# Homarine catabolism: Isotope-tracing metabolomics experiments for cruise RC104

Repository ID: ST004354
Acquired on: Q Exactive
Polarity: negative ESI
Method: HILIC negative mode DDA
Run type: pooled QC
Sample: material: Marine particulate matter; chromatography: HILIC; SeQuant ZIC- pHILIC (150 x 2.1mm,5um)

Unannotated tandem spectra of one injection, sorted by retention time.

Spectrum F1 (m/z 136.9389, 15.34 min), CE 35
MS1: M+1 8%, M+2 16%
136.9390   100; 78.9578   1

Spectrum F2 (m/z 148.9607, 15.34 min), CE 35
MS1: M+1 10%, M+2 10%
148.9608   100; 74.9925   56; 106.0397   3; 75.9933   2

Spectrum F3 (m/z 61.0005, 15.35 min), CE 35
60.9918   100

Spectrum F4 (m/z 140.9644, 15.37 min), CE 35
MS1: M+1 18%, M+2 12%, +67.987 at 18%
74.9925   100; 63.9612   8

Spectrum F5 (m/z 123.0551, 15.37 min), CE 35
81.0446   100; 123.0553   95; 82.0286   42; 58.0286   25; 65.0132   13; 95.0126   10; 95.0600   9; 60.9919   9; 117.9172   7; 91.0009   7

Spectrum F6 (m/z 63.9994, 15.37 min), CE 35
63.9994   100; 52.9250   2

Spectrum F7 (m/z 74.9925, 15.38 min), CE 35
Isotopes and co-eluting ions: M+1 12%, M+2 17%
74.9925   100

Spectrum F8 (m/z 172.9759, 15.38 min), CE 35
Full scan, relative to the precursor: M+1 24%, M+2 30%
132.9832   100; 172.9760   97; 74.9925   50; 90.9701   22; 154.9463   14; 132.0557   13; 154.9590   9; 146.0349   6; 65.0132   5; 91.0288   5; 119.0239   4; 111.0804   3; 133.9839   3; 106.0398   3

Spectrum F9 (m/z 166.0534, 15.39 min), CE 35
166.0534   100; 79.9561   48; 80.9638   4; 124.0506   3; 82.0397   3; 97.0395   2; 74.9925   2; 90.0084   2; 150.0083   2; 122.0317   2; 81.0444   1; 109.0395   1; 125.0347   1; 158.9535   1

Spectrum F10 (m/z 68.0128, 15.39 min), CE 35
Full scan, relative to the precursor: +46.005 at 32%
68.0129   100; 50.0024   35; 65.9973   3; 57.0192   1; 63.9259   1

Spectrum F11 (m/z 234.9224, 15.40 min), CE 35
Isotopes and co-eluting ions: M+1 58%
234.9227   100; 194.9299   62; 136.9390   33; 177.0912   21; 218.0946   9; 220.1465   7; 156.8941   5; 207.1383   4; 74.9924   4; 220.0980   3; 154.9127   3; 217.0873   3; 105.9926   3; 139.1842   2

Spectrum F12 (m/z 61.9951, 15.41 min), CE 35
61.9871   100; 61.9951   29; 60.9919   1

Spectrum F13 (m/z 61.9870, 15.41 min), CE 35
61.9871   100; 61.9951   30

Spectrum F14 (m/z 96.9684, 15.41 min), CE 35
79.9561   100; 78.9578   26; 78.9656   16

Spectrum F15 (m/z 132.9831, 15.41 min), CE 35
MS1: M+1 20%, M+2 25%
132.9832   100; 74.9925   9; 93.0001   4; 106.0398   2; 65.0132   2; 91.0289   1; 115.0025   1; 92.0323   1

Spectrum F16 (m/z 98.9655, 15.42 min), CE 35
98.9629   100; 81.9519   17

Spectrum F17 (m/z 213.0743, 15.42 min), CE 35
213.0779   100; 64.9690   22; 149.1155   12; 63.9612   10; 147.0998   8; 142.0041   5; 141.0005   4; 93.0526   3; 92.0493   3; 136.0426   3; 157.0152   2; 156.0116   2; 137.0462   2; 65.9684   2

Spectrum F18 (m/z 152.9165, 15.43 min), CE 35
152.9166   100; 78.9578   2; 134.9595   2; 74.9926   2

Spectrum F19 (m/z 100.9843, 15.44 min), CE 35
74.9925   100; 56.9946   59; 58.0286   57; 60.9919   32; 79.0929   17; 65.9897   14; 79.0830   13

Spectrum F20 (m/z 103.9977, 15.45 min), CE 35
60.0078   100; 95.0394   20; 69.8878   16

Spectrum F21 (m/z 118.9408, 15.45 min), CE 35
118.9408   100; 95.9510   26; 92.0129   2; 91.0289   2; 65.9216   1; 57.8952   1

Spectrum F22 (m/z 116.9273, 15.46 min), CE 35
116.9273   100; 99.9245   19; 73.0282   7; 90.0085   6; 76.9900   1; 58.0285   1; 99.0076   1; 55.9865   1; 57.9352   1; 60.9919   1

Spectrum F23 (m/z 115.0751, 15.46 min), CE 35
115.0753   100; 74.9926   30; 73.0395   14; 71.0489   14; 71.0126   10; 97.9300   7; 59.0125   4; 56.9118   4; 55.9144   3; 56.0421   3

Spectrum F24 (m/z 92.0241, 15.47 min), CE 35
65.0133   100; 92.0241   65; 50.0023   8; 63.8952   3; 75.9890   3; 51.0057   2; 50.9646   2

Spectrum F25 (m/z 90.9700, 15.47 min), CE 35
90.9700   100; 74.9895   8; 50.0023   2; 62.0698   1

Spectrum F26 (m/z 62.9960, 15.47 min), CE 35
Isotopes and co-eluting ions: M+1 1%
62.9961   100

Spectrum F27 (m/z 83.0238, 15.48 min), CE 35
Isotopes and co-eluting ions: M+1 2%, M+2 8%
83.0238   100; 65.0133   1

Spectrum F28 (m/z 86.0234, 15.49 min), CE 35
86.0235   100; 72.2902   10; 50.0181   9; 52.8533   9; 72.5536   9; 54.6355   9; 76.0948   8; 61.1854   7

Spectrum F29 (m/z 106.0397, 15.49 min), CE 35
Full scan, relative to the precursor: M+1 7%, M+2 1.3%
106.0398   100; 65.0133   16; 64.0180   11; 79.0288   1

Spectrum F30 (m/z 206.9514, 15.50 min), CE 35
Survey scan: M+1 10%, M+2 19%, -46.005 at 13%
206.9518   100; 132.9832   6; 74.9925   2; 148.9608   1

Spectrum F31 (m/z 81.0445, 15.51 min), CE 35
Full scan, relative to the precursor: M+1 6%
81.0445   100; 65.0133   18; 64.0181   4; 78.9577   1

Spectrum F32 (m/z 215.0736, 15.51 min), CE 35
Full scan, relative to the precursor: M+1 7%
215.0735   100; 66.9648   22; 149.1154   13; 148.9609   12; 65.9570   12; 147.0998   9; 143.9998   5; 93.0527   4; 142.9963   4; 144.0081   4; 174.9403   3; 92.0493   3; 138.0386   3; 159.0109   3

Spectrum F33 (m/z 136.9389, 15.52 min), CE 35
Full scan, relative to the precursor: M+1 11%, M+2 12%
136.9390   100; 78.9578   1

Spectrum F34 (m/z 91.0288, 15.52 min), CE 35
91.0289   100; 74.9895   51; 50.0024   26; 87.0096   4

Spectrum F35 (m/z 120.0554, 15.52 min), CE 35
120.0555   100; 65.0132   6; 61.9871   4; 79.0288   3; 92.0242   2; 93.0082   2; 83.0416   2; 76.9193   1

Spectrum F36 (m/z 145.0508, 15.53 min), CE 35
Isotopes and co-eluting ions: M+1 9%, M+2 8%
118.0398   100; 145.0509   51; 77.0133   12; 65.0132   11; 101.0595   10; 100.9247   10; 64.0179   7; 113.0760   5; 65.9922   4

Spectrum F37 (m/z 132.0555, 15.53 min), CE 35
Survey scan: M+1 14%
91.0289   100; 132.0556   92; 67.0289   67; 105.0446   30; 74.9925   23; 81.0445   22; 65.0133   15; 92.9999   8; 64.0180   7; 58.0285   5; 77.0132   5; 50.0023   4; 90.0165   3; 106.0400   3

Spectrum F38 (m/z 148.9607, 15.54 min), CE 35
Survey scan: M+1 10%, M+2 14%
148.9608   100; 74.9925   58; 75.9934   2; 106.0399   2

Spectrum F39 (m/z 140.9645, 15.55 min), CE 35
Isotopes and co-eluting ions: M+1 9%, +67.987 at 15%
74.9925   100; 63.9611   5

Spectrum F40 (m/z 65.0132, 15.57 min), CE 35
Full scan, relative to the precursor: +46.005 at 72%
65.0133   100; 64.0055   2; 64.9690   1; 63.9611   1

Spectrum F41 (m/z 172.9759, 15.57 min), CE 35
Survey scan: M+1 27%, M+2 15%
132.9832   100; 172.9760   87; 74.9925   49; 90.9700   18; 154.9467   13; 132.0555   12; 154.9587   10; 65.0132   7; 119.0238   5; 146.0350   5; 91.0289   5; 67.0289   4; 133.9841   3; 105.0444   3

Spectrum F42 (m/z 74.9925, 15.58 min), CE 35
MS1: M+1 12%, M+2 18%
74.9925   100

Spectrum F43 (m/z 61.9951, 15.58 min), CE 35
61.9871   100; 61.9951   30; 60.9919   1

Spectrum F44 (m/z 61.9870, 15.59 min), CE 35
61.9871   100; 61.9951   32; 60.9919   1

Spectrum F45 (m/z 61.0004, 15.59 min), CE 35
60.9919   100

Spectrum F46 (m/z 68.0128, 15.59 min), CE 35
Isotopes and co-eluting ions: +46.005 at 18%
68.0129   100; 50.0024   35; 65.9973   3; 63.9312   1

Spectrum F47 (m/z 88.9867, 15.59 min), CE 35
60.9918   100; 88.9868   67; 74.9927   12

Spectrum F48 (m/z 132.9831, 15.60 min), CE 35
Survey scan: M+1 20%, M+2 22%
132.9832   100; 74.9925   8; 93.0001   4; 91.0288   2; 106.0398   1; 65.0132   1; 115.0026   1

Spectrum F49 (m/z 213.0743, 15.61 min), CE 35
213.0779   100; 64.9690   21; 149.1155   12; 63.9612   10; 147.0998   7; 142.0041   5; 141.0005   4; 93.0526   4; 92.0493   3; 136.0427   3; 157.0152   2; 137.0464   2; 65.9684   2; 156.0115   2

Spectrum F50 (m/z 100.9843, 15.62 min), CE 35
74.9925   100; 56.9945   61; 58.0286   40; 67.0951   16; 60.9920   15; 50.0410   9

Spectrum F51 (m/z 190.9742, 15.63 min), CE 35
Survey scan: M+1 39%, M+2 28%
190.9741   100; 164.9385   10; 90.9701   4; 150.9584   2; 132.9834   2; 111.0076   2; 172.9636   1; 134.9810   1; 108.0554   1; 87.0074   1; 85.0282   1

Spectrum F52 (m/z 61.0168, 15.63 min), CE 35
60.9919   100

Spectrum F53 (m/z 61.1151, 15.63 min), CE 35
60.9919   100

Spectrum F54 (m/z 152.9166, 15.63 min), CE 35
152.9166   100; 78.9578   3; 74.9925   3; 134.9595   1; 109.0393   1

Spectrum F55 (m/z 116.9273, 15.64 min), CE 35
116.9274   100; 99.9246   19; 73.0283   6; 90.0086   4; 74.9925   1; 57.0334   1; 76.0758   1; 59.0126   1; 82.0743   1; 80.9547   1

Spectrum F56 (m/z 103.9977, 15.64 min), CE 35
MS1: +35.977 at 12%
60.0079   100; 86.8145   25; 72.3926   25; 75.5886   24; 86.8599   24; 69.3020   24; 64.8558   23; 79.0646   22; 56.3181   21; 54.2979   20

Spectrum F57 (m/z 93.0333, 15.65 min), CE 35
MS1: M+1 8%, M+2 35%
93.0333   100; 65.0133   6; 73.0103   5; 90.9702   3; 65.9973   2; 66.0166   2; 65.0385   2; 74.9895   1; 80.9684   1; 58.9650   1

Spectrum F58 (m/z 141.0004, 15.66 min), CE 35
74.9925   100; 63.9612   5; 141.0004   5; 75.9933   2

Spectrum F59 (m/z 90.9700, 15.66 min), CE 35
90.9701   100; 74.9895   7; 50.0024   4; 67.0633   1

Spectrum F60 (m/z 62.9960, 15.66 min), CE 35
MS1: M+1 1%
62.9961   100; 60.9919   1

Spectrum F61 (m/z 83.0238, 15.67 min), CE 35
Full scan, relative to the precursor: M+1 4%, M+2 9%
83.0238   100; 65.0133   1; 66.9580   1; 65.9973   1; 68.0003   1

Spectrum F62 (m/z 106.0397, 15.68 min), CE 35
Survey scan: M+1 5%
106.0398   100; 65.0133   14; 64.0180   12; 59.9952   1; 79.0290   1

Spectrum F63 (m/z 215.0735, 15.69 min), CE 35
215.0736   100; 66.9648   25; 148.9609   14; 149.1155   14; 65.9570   12; 147.0998   9; 143.9999   5; 144.0078   5; 174.9405   4; 93.0526   4; 142.9966   3; 74.9925   3; 92.0494   3; 159.0102   2

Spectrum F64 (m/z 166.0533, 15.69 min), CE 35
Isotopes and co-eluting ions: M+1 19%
166.0535   100; 79.9561   48; 80.9640   3; 82.0399   2; 124.0506   2; 74.9926   2; 97.0397   2; 122.0318   1; 81.0445   1; 86.8734   1; 61.8972   1; 59.8983   1

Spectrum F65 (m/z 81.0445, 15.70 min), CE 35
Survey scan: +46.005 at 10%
81.0445   100; 65.0133   17; 64.0180   5; 78.9578   1

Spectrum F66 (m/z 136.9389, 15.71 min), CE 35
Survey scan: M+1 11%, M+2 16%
136.9390   100; 78.9578   2; 79.9562   1

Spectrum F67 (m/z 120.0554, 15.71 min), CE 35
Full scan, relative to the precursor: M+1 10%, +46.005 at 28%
120.0555   100; 79.0288   4; 94.9917   3; 65.0133   2; 82.8798   2; 93.0082   2; 61.9871   2; 57.9713   1; 65.9972   1; 57.0545   1; 65.9356   1

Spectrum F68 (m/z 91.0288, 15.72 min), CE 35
91.0289   100; 74.9896   81; 50.0024   29; 64.0182   8; 59.9662   6; 74.0083   5; 75.9611   5

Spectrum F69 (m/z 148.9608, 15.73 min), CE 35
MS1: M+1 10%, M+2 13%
148.9609   100; 74.9926   55

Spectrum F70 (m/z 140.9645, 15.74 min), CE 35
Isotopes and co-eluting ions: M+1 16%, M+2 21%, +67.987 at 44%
74.9925   100; 63.9612   5

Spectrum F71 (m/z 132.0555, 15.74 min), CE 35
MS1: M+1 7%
91.0289   100; 132.0556   73; 67.0290   65; 105.0446   29; 74.9925   22; 81.0446   18; 65.0133   10; 64.0181   8; 77.0132   6; 50.0024   4; 93.0002   4; 111.8773   4; 112.0240   4; 74.9903   3

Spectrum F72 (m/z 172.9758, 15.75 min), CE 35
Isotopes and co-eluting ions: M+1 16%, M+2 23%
132.9832   100; 172.9760   86; 74.9925   46; 90.9700   20; 154.9466   12; 132.0556   11; 154.9586   8; 65.0133   6; 146.0353   6; 91.0289   6; 119.0239   5; 67.0289   3; 146.0713   3; 106.0398   3

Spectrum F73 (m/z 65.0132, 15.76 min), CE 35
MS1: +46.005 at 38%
65.0133   100; 64.0054   2; 64.9691   1; 64.9641   1

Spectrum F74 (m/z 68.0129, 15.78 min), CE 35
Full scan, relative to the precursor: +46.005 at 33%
68.0129   100; 50.0024   35; 65.9972   3

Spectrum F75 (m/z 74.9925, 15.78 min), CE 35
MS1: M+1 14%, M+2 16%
74.9925   100

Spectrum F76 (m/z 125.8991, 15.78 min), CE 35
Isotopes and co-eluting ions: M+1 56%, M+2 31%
125.8988   100; 83.0237   7; 122.8800   5; 101.0370   5; 88.8666   5; 97.0921   4; 98.0953   4

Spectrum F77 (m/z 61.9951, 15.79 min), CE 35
61.9871   100; 61.9951   32; 60.9918   1

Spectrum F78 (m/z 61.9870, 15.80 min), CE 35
61.9872   100; 61.9952   32; 60.9919   1

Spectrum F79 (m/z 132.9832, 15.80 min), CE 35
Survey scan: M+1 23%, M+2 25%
132.9832   100; 74.9925   8; 93.0001   4; 106.0397   1; 65.0134   1; 91.0288   1; 64.0178   1

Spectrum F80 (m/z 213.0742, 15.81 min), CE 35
213.0778   100; 64.9690   21; 149.1154   12; 63.9612   10; 147.0997   7; 142.0040   5; 141.0005   4; 93.0526   3; 92.0493   3; 136.0427   3; 157.0152   2; 148.1120   2; 137.0462   2; 65.9684   1

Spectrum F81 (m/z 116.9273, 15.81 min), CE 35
116.9274   100; 99.9246   20; 73.0283   4; 90.0085   4; 59.0126   1; 57.0333   1

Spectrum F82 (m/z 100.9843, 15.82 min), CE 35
74.9926   100; 56.9945   75; 58.0287   51; 60.9920   22; 79.0460   18; 70.0423   16; 70.0401   15

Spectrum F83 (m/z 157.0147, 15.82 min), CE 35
90.9701   100; 157.0151   77; 93.0526   46; 74.9925   18; 130.0399   17; 92.0493   10; 133.9840   8; 65.0133   6; 79.9799   5; 115.0290   5; 78.9721   3; 89.0132   2

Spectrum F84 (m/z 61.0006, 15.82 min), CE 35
60.9918   100

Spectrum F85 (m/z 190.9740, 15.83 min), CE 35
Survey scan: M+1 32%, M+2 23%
190.9742   100; 164.9385   9; 90.9701   3; 150.9585   2; 132.9832   2; 111.0075   1; 87.0074   1; 74.9925   1

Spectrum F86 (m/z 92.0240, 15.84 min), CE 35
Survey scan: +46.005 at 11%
65.0133   100; 92.0241   60; 50.0023   9; 51.0057   2

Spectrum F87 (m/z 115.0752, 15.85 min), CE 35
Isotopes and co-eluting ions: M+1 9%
115.0753   100; 74.9925   40; 71.0490   18; 73.0395   14; 97.9302   13; 71.0126   12; 59.0127   5; 80.8707   4; 82.9313   4

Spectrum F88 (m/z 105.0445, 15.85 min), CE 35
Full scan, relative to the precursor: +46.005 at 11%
105.0446   100; 64.0180   26; 65.0133   6; 76.9902   2; 69.9200   2

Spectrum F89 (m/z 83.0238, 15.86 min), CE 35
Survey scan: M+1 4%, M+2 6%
83.0238   100; 65.0132   1

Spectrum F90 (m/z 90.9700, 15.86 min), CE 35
90.9701   100; 74.9895   8; 50.0024   3; 59.9660   1; 69.9395   1; 64.0181   1; 63.0462   1

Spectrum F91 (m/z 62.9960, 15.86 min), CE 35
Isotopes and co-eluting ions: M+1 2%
62.9961   100
